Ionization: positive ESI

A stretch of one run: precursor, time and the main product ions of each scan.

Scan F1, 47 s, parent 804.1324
ms2 = [(111.0759, 8), (181.0864, 9), (183.0984, 100), (184.1211, 8), (185.0987, 7), (188.0201, 9), (351.7805, 12), (450.9241, 8), (492.8331, 9), (562.9613, 7), (620.4027, 8), (622.0219, 7), (626.8858, 6), (641.0122, 11), (644.0269, 9), (671.1237, 8), (685.0065, 8), (725.7039, 6)]

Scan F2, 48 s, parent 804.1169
ms2 = [(183.0993, 100), (184.1023, 12), (223.0908, 7), (366.8761, 4), (379.3886, 7), (420.5078, 4), (452.4294, 7), (503.4738, 6), (519.9676, 7), (537.9603, 5), (542.5214, 4), (568.7023, 4), (593.5012, 5), (644.0128, 12), (666.8906, 5), (668.0882, 6), (723.9628, 5), (798.8142, 4)]

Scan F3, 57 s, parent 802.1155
ms2 = [(181.0879, 29), (183.0988, 100), (184.0987, 7), (208.9276, 6), (290.9435, 5), (321.1112, 5), (346.9320, 5), (382.9756, 7), (410.8727, 5), (420.9182, 6), (559.4550, 6), (562.0261, 9), (591.0334, 6), (616.6650, 5), (644.0187, 20), (686.1577, 6), (695.9644, 5), (741.9999, 6)]

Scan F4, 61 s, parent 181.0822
ms2 = [(84.9557, 8), (95.0460, 5), (113.9709, 5), (143.1001, 6), (152.0181, 9), (161.9945, 6), (181.0844, 100)]

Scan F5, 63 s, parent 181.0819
ms2 = [(88.9538, 7), (99.9433, 4), (123.0688, 5), (126.9701, 7), (126.9936, 4), (152.9350, 11), (157.9724, 6), (162.0554, 5), (181.0823, 100)]

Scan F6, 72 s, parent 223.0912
ms2 = [(127.0749, 7), (164.1091, 6), (168.0095, 6), (176.0321, 5), (178.1221, 6), (180.0515, 8), (181.0130, 7), (189.0919, 5), (192.0895, 5), (195.0148, 12), (203.0398, 9), (207.1447, 4), (223.0933, 100)]

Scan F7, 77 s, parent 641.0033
ms2 = [(177.0029, 29), (231.8784, 37), (273.0092, 24), (309.9544, 25), (353.0201, 25), (445.4998, 36), (455.9961, 26), (462.5026, 27), (505.1100, 29), (559.6387, 29), (573.4098, 37), (575.0309, 28), (586.4097, 26), (602.0236, 64), (619.7420, 31), (622.0378, 38), (635.7958, 22), (641.0032, 100)]

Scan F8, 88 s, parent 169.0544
ms2 = [(109.0595, 17), (116.9689, 15), (126.0285, 30), (135.0043, 22), (141.0530, 100), (143.9921, 29), (144.9959, 15), (147.0479, 27), (151.0789, 15), (152.0783, 19), (152.9465, 17), (162.9727, 13), (167.0057, 29)]

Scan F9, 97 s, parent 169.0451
ms2 = [(81.0303, 18), (84.9591, 25), (93.0325, 24), (109.0294, 22), (110.0096, 24), (111.0105, 32), (111.0463, 26), (116.9672, 17), (125.0199, 17), (126.0328, 40), (128.9848, 33), (141.0538, 100)]

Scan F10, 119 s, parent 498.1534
ms2 = [(95.0923, 21), (165.0482, 30), (185.0763, 90), (194.0491, 32), (201.0200, 23), (245.1271, 27), (254.9634, 27), (278.1122, 21), (289.0925, 19), (294.1482, 19), (307.0705, 23), (317.0873, 19), (317.1199, 31), (377.7205, 22), (406.0544, 19), (471.7649, 36), (475.1903, 27), (498.1515, 100)]

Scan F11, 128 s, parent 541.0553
ms2 = [(108.0437, 9), (156.0096, 25), (158.0250, 6), (167.0350, 6), (267.1144, 6), (269.1373, 15), (271.0283, 100), (272.0341, 7), (275.1236, 7), (283.1137, 9), (283.1469, 6), (287.0762, 8), (348.0971, 7), (355.2856, 5), (397.0490, 7), (424.1066, 5), (472.9496, 5), (521.5312, 5)]

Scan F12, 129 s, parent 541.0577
ms2 = [(108.0426, 16), (156.0111, 70), (157.0141, 12), (158.0030, 16), (203.0240, 7), (219.0411, 7), (225.0412, 7), (227.7360, 6), (270.1100, 7), (271.0357, 100), (272.0340, 17), (273.0404, 11), (274.0139, 7), (299.1147, 6), (331.1096, 7), (357.1879, 8), (413.0243, 7), (491.0044, 6)]

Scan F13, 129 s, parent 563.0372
ms2 = [(271.0317, 8), (293.0139, 100), (293.1374, 5), (294.0141, 15), (295.0072, 14), (311.0210, 5)]

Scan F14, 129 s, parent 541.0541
ms2 = [(156.0108, 51), (214.1135, 5), (269.1382, 7), (271.0305, 100), (272.0331, 10), (273.0325, 13)]

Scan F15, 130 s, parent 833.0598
ms2 = [(293.0126, 100), (294.0127, 12), (295.0153, 7), (311.0219, 6), (563.0338, 11), (564.0433, 7)]

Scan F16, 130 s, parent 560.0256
ms2 = [(156.0120, 7), (217.9637, 5), (235.9827, 8), (236.0422, 6), (260.7968, 6), (263.0376, 5), (267.0508, 5), (271.0348, 13), (283.1552, 7), (287.0133, 6), (292.1258, 6), (293.0124, 100), (294.0164, 12), (296.9999, 5), (345.0042, 5), (345.9977, 10), (363.0145, 12), (402.0004, 5)]

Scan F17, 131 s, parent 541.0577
ms2 = [(155.9828, 6), (156.0117, 32), (269.1363, 9), (271.0315, 100), (272.0314, 27), (273.0296, 7)]

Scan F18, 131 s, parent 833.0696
ms2 = [(271.0341, 8), (293.0120, 100), (294.0132, 14), (295.0148, 12), (311.0257, 6), (470.0302, 4), (563.0460, 16), (565.0361, 8)]

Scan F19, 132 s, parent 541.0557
ms2 = [(108.0438, 10), (140.0145, 4), (156.0101, 48), (157.0074, 10), (163.0635, 6), (179.0287, 5), (185.0991, 5), (189.9998, 5), (269.1376, 7), (271.0322, 100), (272.0402, 6), (273.0245, 13), (281.1366, 8), (283.1230, 9), (293.0112, 5), (354.0342, 5), (442.1172, 6), (503.1015, 7)]

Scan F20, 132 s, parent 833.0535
ms2 = [(221.1220, 7), (273.0308, 7), (293.0131, 100), (294.0137, 15), (295.0037, 12), (309.0786, 7), (311.0255, 10), (373.0700, 8), (392.9991, 9), (394.9426, 9), (418.0860, 7), (426.0157, 15), (499.1591, 8), (536.8454, 8), (561.0983, 7), (563.0322, 17), (587.1227, 8), (628.0114, 10)]

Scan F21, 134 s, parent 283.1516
ms2 = [(109.0669, 3), (120.0793, 4), (153.0866, 2), (164.1070, 3), (180.9765, 3), (183.0261, 3), (197.0067, 3), (199.0444, 3), (206.1166, 3), (220.0758, 4), (254.0549, 3), (262.1576, 4), (264.2438, 3), (265.1375, 13), (265.2548, 3), (271.0353, 3), (281.1370, 4), (283.1520, 100)]

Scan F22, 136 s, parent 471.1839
ms2 = [(157.0446, 7), (176.9873, 6), (195.0177, 6), (234.0898, 15), (242.9362, 7), (271.0448, 5), (277.0612, 6), (291.1232, 7), (308.0341, 6), (323.1054, 5), (348.1918, 6), (390.4337, 6), (393.9797, 6), (398.8672, 6), (424.9395, 6), (469.1590, 6), (469.2334, 6), (471.1865, 100)]

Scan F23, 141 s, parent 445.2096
ms2 = [(193.0849, 7), (199.1102, 5), (201.1233, 6), (205.1264, 5), (229.1241, 4), (247.1345, 24), (265.1410, 100), (266.1486, 28)]

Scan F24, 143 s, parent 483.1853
ms2 = [(148.0941, 6), (156.9831, 6), (167.0690, 6), (206.0495, 8), (225.1560, 8), (228.1612, 6), (263.0908, 7), (267.1544, 7), (275.0074, 6), (332.1133, 6), (393.9807, 6), (397.1226, 9), (407.1201, 8), (409.1517, 7), (424.9132, 7), (463.3721, 6), (464.2140, 10), (483.1832, 100)]

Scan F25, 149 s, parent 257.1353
ms2 = [(109.1007, 9), (114.0996, 9), (125.1005, 9), (126.9689, 7), (132.0838, 5), (170.0799, 13), (189.0079, 11), (199.0219, 5), (215.0349, 11), (233.0520, 6), (237.0314, 6), (240.1075, 9), (248.0783, 9), (257.1365, 100)]

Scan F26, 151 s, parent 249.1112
ms2 = [(141.0656, 8), (144.0566, 7), (147.0702, 8), (159.0787, 17), (160.0827, 10), (161.0981, 9), (169.0639, 8), (171.0798, 13), (188.0746, 12), (188.9999, 8), (199.0757, 8), (208.0001, 7), (208.0187, 8), (208.0891, 9), (231.1062, 9), (246.0695, 10), (247.1563, 8), (249.1139, 100)]

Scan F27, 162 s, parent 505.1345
ms2 = [(177.1568, 7), (181.0446, 10), (225.1034, 8), (227.1142, 6), (263.0522, 5), (274.0678, 5), (279.9979, 5), (297.9972, 8), (319.0948, 7), (341.0917, 6), (383.0175, 6), (389.1760, 6), (422.8849, 5), (457.0258, 12), (459.1950, 6), (480.0123, 6), (503.1667, 6), (505.1348, 100)]

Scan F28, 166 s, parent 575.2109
ms2 = [(160.0552, 11), (181.0510, 16), (193.0837, 10), (241.0703, 18), (267.1649, 8), (287.0700, 8), (326.9396, 10), (329.1358, 12), (329.9245, 11), (331.0869, 10), (383.0341, 16), (413.1626, 29), (428.0006, 10), (438.0526, 10), (475.1044, 9), (481.1481, 8), (547.4177, 9), (575.2149, 100)]

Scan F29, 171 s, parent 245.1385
ms2 = [(83.0482, 6), (125.0951, 5), (162.9574, 7), (171.1061, 10), (189.1110, 17), (190.1141, 8), (192.0604, 10), (198.0440, 5), (198.1863, 6), (209.1202, 5), (212.9691, 6), (219.0777, 7), (221.0690, 5), (223.0532, 7), (227.1299, 40), (233.0984, 8), (245.1416, 100)]

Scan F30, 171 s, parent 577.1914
ms2 = [(191.1063, 5), (219.0159, 5), (233.0580, 5), (234.0854, 10), (253.1619, 6), (259.0498, 7), (286.1327, 5), (330.7159, 5), (381.1166, 6), (389.1194, 5), (427.1750, 5), (439.0984, 5), (443.1609, 5), (462.0606, 5), (504.7351, 6), (518.4728, 5), (574.1796, 6), (577.1940, 100)]

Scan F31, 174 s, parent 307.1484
ms2 = [(128.0585, 6), (150.0542, 7), (150.0947, 7), (190.0082, 10), (195.0462, 8), (239.0273, 7), (263.0816, 8), (263.1778, 7), (273.0931, 6), (289.1406, 9), (290.2294, 6), (290.7191, 6), (292.2292, 6), (299.2392, 7), (299.7431, 8), (305.0651, 6), (305.1347, 17), (307.1521, 100)]

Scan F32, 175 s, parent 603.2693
ms2 = [(227.0587, 14), (245.0689, 33), (263.0811, 33), (415.1646, 100), (416.1683, 25)]

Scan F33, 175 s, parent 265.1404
ms2 = [(117.0698, 8), (123.0411, 7), (124.0783, 7), (145.0627, 14), (160.0526, 7), (173.0610, 15), (188.0801, 7), (190.0562, 10), (191.0632, 7), (203.0691, 8), (205.0841, 39), (209.1187, 13), (217.0850, 12), (218.0436, 7), (218.0899, 8), (223.0946, 8), (235.0999, 7), (265.1442, 100)]

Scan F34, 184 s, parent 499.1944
ms2 = [(112.0900, 6), (184.0721, 6), (225.0853, 8), (267.1000, 6), (328.0191, 7), (343.0781, 6), (355.0674, 6), (363.1762, 9), (370.0570, 7), (385.1297, 5), (393.2398, 5), (429.0601, 5), (435.1337, 6), (445.0458, 6), (450.3077, 9), (496.6890, 7), (497.2777, 6), (499.1978, 100)]

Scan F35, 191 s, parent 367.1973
ms2 = [(98.9782, 46), (149.0973, 38), (181.0526, 44), (204.0722, 50), (211.9084, 51), (227.0376, 38), (251.1225, 82), (252.1313, 41), (262.1237, 59), (277.1158, 49), (284.1447, 41), (289.0782, 40), (299.9455, 44), (309.1496, 40), (319.1557, 38), (336.0031, 49), (349.1945, 85), (365.1895, 100)]

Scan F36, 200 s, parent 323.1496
ms2 = [(112.0840, 64), (123.0459, 60), (123.1152, 76), (126.0292, 58), (159.0037, 56), (170.9935, 80), (171.1173, 53), (192.0785, 82), (193.9163, 56), (201.0938, 69), (241.0064, 76), (247.0799, 82), (267.0722, 58), (267.1235, 64), (300.0036, 53), (306.0699, 56), (308.2498, 53), (321.1773, 100)]

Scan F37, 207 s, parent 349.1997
ms2 = [(99.0433, 9), (147.0790, 8), (167.1094, 7), (169.0521, 7), (191.0344, 8), (202.0537, 8), (249.7910, 9), (251.1205, 10), (261.1123, 10), (285.1447, 8), (292.0189, 9), (305.0873, 9), (306.1013, 7), (321.1321, 7), (347.1721, 10), (347.2416, 8), (347.2772, 9), (349.1978, 100)]

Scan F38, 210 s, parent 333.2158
ms2 = [(87.0832, 6), (124.0394, 7), (158.9121, 6), (203.0659, 5), (208.0625, 6), (209.0127, 6), (242.0680, 7), (244.9905, 6), (256.0149, 8), (275.1007, 7), (286.2823, 6), (299.2061, 6), (302.0618, 7), (313.1025, 6), (315.1981, 10), (331.1362, 8), (331.1562, 8), (333.2130, 100)]

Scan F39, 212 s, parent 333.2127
ms2 = [(122.0588, 4), (149.0430, 6), (151.0757, 5), (159.0427, 6), (177.0042, 4), (182.0499, 6), (184.1039, 5), (206.9345, 8), (221.0902, 5), (221.1090, 5), (235.1301, 5), (285.0163, 5), (285.1014, 5), (294.1493, 6), (317.1696, 5), (323.0061, 4), (331.1240, 4), (333.2150, 100)]

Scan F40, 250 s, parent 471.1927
ms2 = [(99.9896, 9), (187.0255, 10), (195.0427, 9), (227.0596, 29), (236.1012, 9), (245.0660, 28), (259.1226, 12), (263.0511, 9), (263.0791, 36), (283.0839, 10), (301.0980, 21), (319.1018, 10), (328.0782, 11), (360.0934, 9), (413.7974, 11), (455.2472, 11), (469.2671, 18), (471.1892, 100)]

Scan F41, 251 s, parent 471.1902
ms2 = [(123.0424, 9), (153.0262, 8), (176.9740, 6), (189.0459, 6), (210.0561, 7), (217.0734, 7), (227.0659, 10), (228.0660, 8), (245.0731, 42), (263.0824, 18), (301.0978, 31), (302.1018, 7), (319.1080, 25), (385.0978, 9), (424.0531, 7), (455.2201, 8), (469.2372, 7), (471.1938, 100)]

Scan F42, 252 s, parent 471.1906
ms2 = [(139.0746, 3), (145.0437, 3), (152.9672, 3), (171.0145, 3), (205.0745, 3), (219.0281, 5), (227.0617, 7), (229.1262, 3), (245.0680, 13), (263.0768, 19), (293.0528, 3), (301.1000, 7), (319.1103, 5), (353.0799, 4), (415.1609, 4), (451.2058, 4), (469.2831, 4), (471.1890, 100)]

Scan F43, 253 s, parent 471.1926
ms2 = [(149.1358, 5), (153.1306, 5), (187.0958, 5), (227.0611, 16), (245.0731, 11), (247.0680, 5), (256.0981, 5), (263.0766, 11), (301.0947, 21), (311.1741, 6), (316.8429, 5), (319.0984, 12), (412.0087, 8), (422.0580, 6), (428.1959, 6), (441.1169, 6), (468.2350, 7), (471.1891, 100)]

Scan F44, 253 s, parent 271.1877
ms2 = [(135.1160, 5), (144.0880, 5), (171.0252, 4), (173.0130, 5), (211.0405, 7), (214.9641, 5), (229.0061, 4), (232.9657, 6), (243.1050, 6), (244.0647, 8), (247.0193, 5), (271.1902, 100)]

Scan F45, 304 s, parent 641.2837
ms2 = [(183.0321, 5), (227.1299, 23), (245.0774, 11), (256.0960, 6), (263.0778, 6), (281.1053, 5), (336.0698, 8), (349.2074, 5), (415.1647, 9), (453.1731, 27), (454.1761, 7), (465.2980, 6), (472.1978, 11), (473.2089, 6), (601.3249, 5), (623.3625, 5), (639.4225, 6), (641.2833, 100)]

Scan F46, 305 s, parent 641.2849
ms2 = [(209.0474, 10), (227.0572, 8), (227.1268, 27), (245.0688, 22), (250.1143, 7), (263.0772, 19), (263.1080, 9), (301.1068, 12), (319.1141, 7), (453.1792, 51), (454.1771, 9), (469.2213, 9), (471.1889, 26), (472.2039, 8), (495.4199, 9), (509.1866, 10), (639.3284, 8), (641.2892, 100)]

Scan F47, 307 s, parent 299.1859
ms2 = [(99.0765, 6), (141.0681, 7), (155.0843, 9), (156.0997, 7), (195.0605, 8), (197.0406, 8), (219.0195, 9), (245.0692, 9), (253.1830, 9), (255.0587, 8), (257.9273, 7), (260.9873, 7), (267.1582, 10), (276.0181, 12), (279.0418, 10), (281.1905, 9), (290.1652, 10), (299.1860, 100)]

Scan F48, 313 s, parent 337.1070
ms2 = [(114.0926, 6), (166.0697, 6), (188.9786, 6), (232.8744, 9), (233.1190, 6), (235.0480, 6), (241.9456, 7), (247.0777, 9), (277.0986, 6), (319.0536, 5), (319.1497, 7), (322.2208, 6), (330.0374, 5), (333.1617, 7), (335.0931, 5), (335.1743, 7), (335.2199, 22), (337.1046, 100)]

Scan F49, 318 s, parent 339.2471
ms2 = [(109.1074, 17), (117.9984, 20), (133.0900, 24), (143.1077, 18), (167.0309, 18), (177.0772, 27), (186.9612, 24), (193.0003, 25), (223.0550, 20), (226.0504, 22), (235.0484, 23), (238.9217, 20), (250.1391, 25), (275.1818, 18), (287.0852, 22), (330.0325, 18), (337.0767, 100), (337.2604, 19)]

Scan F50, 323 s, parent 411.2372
ms2 = [(125.0105, 10), (129.0716, 9), (133.0943, 14), (167.1054, 12), (228.9854, 11), (232.0923, 11), (260.1299, 11), (261.0475, 10), (269.0424, 9), (271.0914, 12), (272.1640, 9), (294.1852, 9), (317.1598, 9), (346.8240, 11), (386.0252, 9), (389.2638, 11), (409.2929, 12), (411.2338, 100)]

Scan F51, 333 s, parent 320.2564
ms2 = [(97.0621, 7), (189.0473, 6), (219.0051, 7), (224.0718, 9), (237.0343, 5), (237.1225, 9), (245.1086, 7), (252.9879, 7), (253.1219, 11), (261.0446, 6), (267.0879, 8), (275.2037, 5), (276.2378, 7), (277.0390, 6), (285.1293, 6), (307.0032, 7), (320.2584, 100)]

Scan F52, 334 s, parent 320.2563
ms2 = [(85.0637, 9), (111.1144, 6), (121.1084, 10), (147.0911, 6), (149.0941, 5), (169.0293, 10), (187.0652, 9), (191.0354, 6), (202.0886, 8), (239.9420, 6), (247.0453, 8), (278.9550, 11), (283.0456, 7), (295.2340, 12), (313.1445, 8), (318.1890, 8), (320.2562, 100)]

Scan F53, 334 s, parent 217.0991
ms2 = [(165.0093, 60), (183.0193, 100), (193.0011, 42)]

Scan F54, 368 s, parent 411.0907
ms2 = [(81.0693, 9), (153.0191, 10), (166.0288, 8), (173.0292, 12), (201.0309, 8), (211.1024, 11), (234.9999, 10), (282.1263, 9), (331.2161, 9), (339.2227, 8), (350.2006, 8), (353.1446, 8), (353.6967, 9), (360.0957, 10), (367.1326, 8), (375.2780, 12), (380.0331, 9), (411.0931, 100)]

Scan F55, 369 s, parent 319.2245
ms2 = [(87.0410, 6), (113.1417, 5), (119.9861, 8), (184.0258, 5), (209.1880, 6), (235.1075, 6), (247.1362, 4), (247.9354, 5), (251.0540, 7), (253.0007, 6), (266.0814, 6), (279.1423, 6), (294.1580, 7), (298.1733, 6), (305.6819, 4), (317.1089, 5), (319.2217, 100)]

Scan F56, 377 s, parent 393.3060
ms2 = [(133.0172, 6), (163.1012, 7), (178.0778, 11), (207.0473, 6), (244.0996, 8), (257.9023, 11), (305.1088, 10), (346.9349, 8), (352.0576, 8), (353.0019, 8), (355.0376, 9), (372.9573, 8), (377.3231, 7), (381.0481, 10), (388.9013, 7), (390.7743, 10), (391.2664, 22), (393.3092, 100)]

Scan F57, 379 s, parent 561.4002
ms2 = [(85.0993, 5), (125.1007, 6), (129.1250, 6), (169.0183, 5), (195.1171, 5), (214.9693, 5), (223.1090, 5), (240.1033, 5), (325.2343, 6), (327.0157, 5), (339.1750, 5), (351.0495, 4), (417.2137, 5), (421.2386, 5), (478.9167, 5), (502.9648, 5), (541.1482, 5), (561.4019, 100)]

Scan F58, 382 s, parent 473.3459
ms2 = [(98.9765, 9), (136.9248, 8), (151.1368, 8), (173.0775, 7), (203.0328, 9), (273.1515, 6), (310.0507, 7), (338.3586, 9), (384.9468, 7), (397.1744, 6), (417.0245, 6), (419.2498, 9), (425.3058, 7), (429.3361, 6), (453.3077, 11), (455.3282, 8), (471.3344, 6), (473.3489, 100)]

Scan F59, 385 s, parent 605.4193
ms2 = [(125.0855, 5), (134.0860, 5), (201.1701, 8), (205.0288, 6), (221.9441, 8), (333.0491, 6), (379.0423, 8), (445.2217, 6), (456.3584, 8), (470.8541, 6), (552.1414, 8), (552.8870, 6), (558.9308, 5), (602.3983, 8), (602.4940, 7), (603.3698, 6), (603.4741, 10), (605.4274, 100)]

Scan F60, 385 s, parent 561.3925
ms2 = [(83.0910, 7), (181.0553, 5), (213.1065, 5), (305.2054, 5), (344.9121, 4), (353.2407, 6), (388.1116, 5), (399.2330, 5), (408.2337, 5), (507.2902, 8), (522.2946, 4), (529.2374, 5), (541.3470, 5), (548.3883, 5), (558.4200, 8), (558.8452, 5), (559.2397, 5), (561.3959, 100)]

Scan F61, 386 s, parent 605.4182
ms2 = [(97.1027, 6), (173.0869, 8), (279.1172, 10), (320.0954, 6), (369.2273, 6), (390.9955, 6), (423.1456, 7), (431.2614, 6), (485.2401, 7), (524.2241, 7), (531.2334, 6), (546.4684, 7), (551.8383, 6), (563.0862, 7), (589.9000, 6), (597.6940, 6), (603.2213, 6), (605.4236, 100)]

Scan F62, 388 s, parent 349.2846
ms2 = [(80.9466, 5), (144.9528, 4), (161.0904, 6), (177.0176, 4), (183.1447, 5), (203.0591, 8), (209.1602, 6), (250.1507, 5), (263.1621, 4), (296.8163, 4), (302.9366, 4), (311.1490, 7), (329.1854, 4), (337.6866, 6), (347.2124, 5), (347.2592, 5), (347.7072, 4), (349.2857, 100)]

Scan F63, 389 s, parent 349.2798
ms2 = [(99.0409, 6), (189.0401, 9), (191.0002, 7), (235.1288, 10), (245.1056, 8), (265.1530, 8), (275.1038, 9), (278.0430, 9), (283.0168, 10), (283.2215, 9), (307.1306, 7), (325.2027, 7), (337.1188, 7), (340.1706, 10), (345.9842, 10), (347.2451, 7), (347.2667, 8), (349.2847, 100)]

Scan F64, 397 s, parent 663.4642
ms2 = [(142.0836, 5), (152.1215, 5), (184.0501, 5), (228.1312, 5), (277.1610, 4), (299.2611, 4), (306.1083, 4), (309.9432, 5), (536.3687, 6), (538.6802, 5), (575.2205, 4), (582.3436, 5), (582.9758, 6), (596.4572, 5), (599.3645, 5), (622.5051, 6), (639.3300, 6), (663.4689, 100)]

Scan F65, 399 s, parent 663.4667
ms2 = [(161.0869, 4), (184.0694, 9), (191.1056, 8), (201.1002, 6), (297.2513, 5), (317.1735, 5), (339.2814, 5), (394.4025, 7), (405.1709, 4), (454.3406, 4), (463.1410, 5), (523.3035, 4), (540.2359, 7), (543.1961, 7), (579.7850, 4), (650.4257, 5), (660.4523, 5), (663.4650, 100)]

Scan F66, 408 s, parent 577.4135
ms2 = [(146.0794, 8), (177.1287, 6), (295.0854, 7), (318.1407, 5), (331.6547, 8), (397.3465, 100), (398.3553, 18), (415.3551, 13), (416.3649, 8), (447.0140, 6), (463.2989, 6), (495.3242, 7), (532.8246, 7), (543.3348, 6), (559.3492, 6), (563.4770, 6), (567.0593, 6), (575.4190, 51)]

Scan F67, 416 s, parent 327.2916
ms2 = [(95.0815, 76), (97.1022, 91), (114.9717, 65), (121.0289, 76), (123.1206, 68), (125.1022, 47), (139.1133, 59), (150.9962, 47), (154.9471, 71), (162.0913, 85), (171.0131, 53), (185.2109, 100), (291.2754, 74), (310.2944, 94), (325.2827, 53)]

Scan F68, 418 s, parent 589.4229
ms2 = [(136.1219, 6), (191.1068, 6), (201.1070, 7), (201.1631, 6), (235.1604, 4), (311.0260, 4), (339.6679, 4), (379.0833, 8), (409.3494, 4), (417.2883, 7), (473.2927, 5), (547.3375, 5), (548.2283, 5), (555.0612, 4), (573.0714, 4), (579.7952, 6), (583.3388, 6), (589.4304, 100)]

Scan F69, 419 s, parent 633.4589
ms2 = [(172.9751, 7), (184.0735, 7), (203.1302, 7), (228.1234, 7), (245.9464, 7), (287.0430, 9), (331.2116, 8), (363.2731, 6), (372.8513, 6), (391.2718, 7), (425.2694, 7), (485.2465, 10), (524.3619, 7), (533.0430, 7), (537.8300, 11), (575.4556, 7), (630.4208, 10), (633.4521, 100)]

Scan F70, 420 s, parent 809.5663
ms2 = [(154.9704, 7), (211.0969, 7), (217.1975, 9), (221.0794, 8), (221.1922, 9), (232.9842, 9), (293.0992, 8), (336.3350, 7), (379.2230, 7), (415.2433, 7), (453.2196, 12), (477.3666, 7), (485.4088, 7), (540.6480, 7), (545.4166, 7), (693.3348, 7), (771.3410, 8), (809.5624, 100)]

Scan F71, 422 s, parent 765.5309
ms2 = [(225.1130, 4), (279.9829, 5), (281.0229, 5), (316.1440, 4), (351.0323, 8), (375.9816, 4), (452.3222, 4), (465.3032, 4), (476.8794, 6), (516.3340, 4), (533.3144, 6), (543.3583, 5), (570.8835, 6), (638.9838, 4), (729.0387, 5), (745.2780, 5), (763.4518, 9), (765.5383, 100)]

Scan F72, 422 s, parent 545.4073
ms2 = [(179.1793, 5), (217.0505, 6), (223.0926, 7), (244.0355, 7), (301.1768, 5), (350.6755, 7), (357.2747, 7), (358.2819, 5), (412.9838, 5), (432.2401, 5), (446.2982, 5), (451.0247, 6), (485.1290, 9), (508.2953, 5), (521.0582, 5), (531.3188, 11), (541.3500, 9), (545.4003, 100)]

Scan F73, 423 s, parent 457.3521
ms2 = [(83.0840, 5), (123.1191, 4), (161.1337, 4), (191.1779, 9), (194.0759, 4), (215.1447, 6), (229.1586, 4), (237.1709, 5), (241.1241, 5), (285.1787, 4), (294.2324, 6), (365.2731, 4), (404.6689, 4), (406.2404, 4), (437.3415, 12), (439.3539, 6), (455.3525, 12), (457.3508, 100)]

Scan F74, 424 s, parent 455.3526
ms2 = [(107.0863, 6), (121.0754, 6), (133.0884, 13), (167.0844, 7), (187.1454, 7), (187.9887, 6), (224.1185, 6), (227.1413, 6), (354.3400, 6), (399.3813, 6), (414.3237, 6), (425.3422, 8), (437.3318, 9), (438.3547, 7), (439.3618, 13), (443.1515, 6), (453.2918, 7), (455.3463, 100)]
